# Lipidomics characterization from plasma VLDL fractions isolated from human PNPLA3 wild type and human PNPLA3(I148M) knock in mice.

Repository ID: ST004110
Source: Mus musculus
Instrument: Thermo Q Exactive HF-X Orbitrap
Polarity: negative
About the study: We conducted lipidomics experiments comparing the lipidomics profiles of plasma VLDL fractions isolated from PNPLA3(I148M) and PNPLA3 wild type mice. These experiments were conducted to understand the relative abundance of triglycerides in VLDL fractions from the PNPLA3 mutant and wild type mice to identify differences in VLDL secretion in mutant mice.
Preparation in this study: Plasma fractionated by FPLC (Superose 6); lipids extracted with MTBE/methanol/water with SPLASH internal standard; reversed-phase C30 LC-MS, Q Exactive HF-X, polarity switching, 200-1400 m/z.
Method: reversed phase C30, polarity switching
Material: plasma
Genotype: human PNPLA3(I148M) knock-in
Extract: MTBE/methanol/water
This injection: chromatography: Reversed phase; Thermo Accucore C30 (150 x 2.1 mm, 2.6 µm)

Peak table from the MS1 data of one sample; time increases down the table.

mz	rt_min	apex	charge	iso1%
796.5504	14.08	8.3e4	-	-
821.5683	14.08	7.7e4	-	-
375.1640	14.08	7.7e4	-	-
940.5532	14.09	3.0e5	1	53
201.1441	14.09	2.9e5	-	-
201.3950	14.09	1.4e5	-	-
218.0781	14.09	1.3e5	-	-
934.5365	14.09	1.2e5	1	69
460.8920	14.09	1.1e5	-	-
862.5381	14.09	1.1e5	-	-
249.1189	14.09	9.3e4	-	-
248.8261	14.09	7.7e4	-	-
574.8197	14.09	7.6e4	-	-
804.1465	14.09	7.2e4	-	-
618.8680	14.11	2.5e5	-	-
744.5552	14.11	2.4e5	1	42
352.8544	14.11	1.9e5	-	-
470.9132	14.11	1.1e5	-	-
301.1153	14.11	9.8e4	-	-
777.6369	14.11	8.8e4	-	-
543.0275	14.11	8.7e4	-	-
327.0930	14.11	8.5e4	-	-
375.1524	14.11	6.7e4	-	-
658.8208	14.11	6.6e4	-	-
795.5533	14.12	1.2e5	-	-
505.9039	14.12	1.1e5	-	-
331.1129	14.12	1.1e5	-	-
201.4006	14.12	9.8e4	-	-
1009.5471	14.12	9.4e4	-	-
235.9192	14.12	7.3e4	-	-
407.1694	14.12	7.0e4	-	-
413.0908	14.12	6.9e4	-	-
521.9166	14.12	6.6e4	-	-
201.1501	14.14	2.0e5	-	-
887.5894	14.14	1.7e5	1	58
842.5927	14.14	1.1e5	-	-
584.8412	14.14	1.0e5	-	-
428.9642	14.14	8.4e4	-	-
590.8327	14.14	7.1e4	-	-
344.0910	14.15	1.2e5	-	-
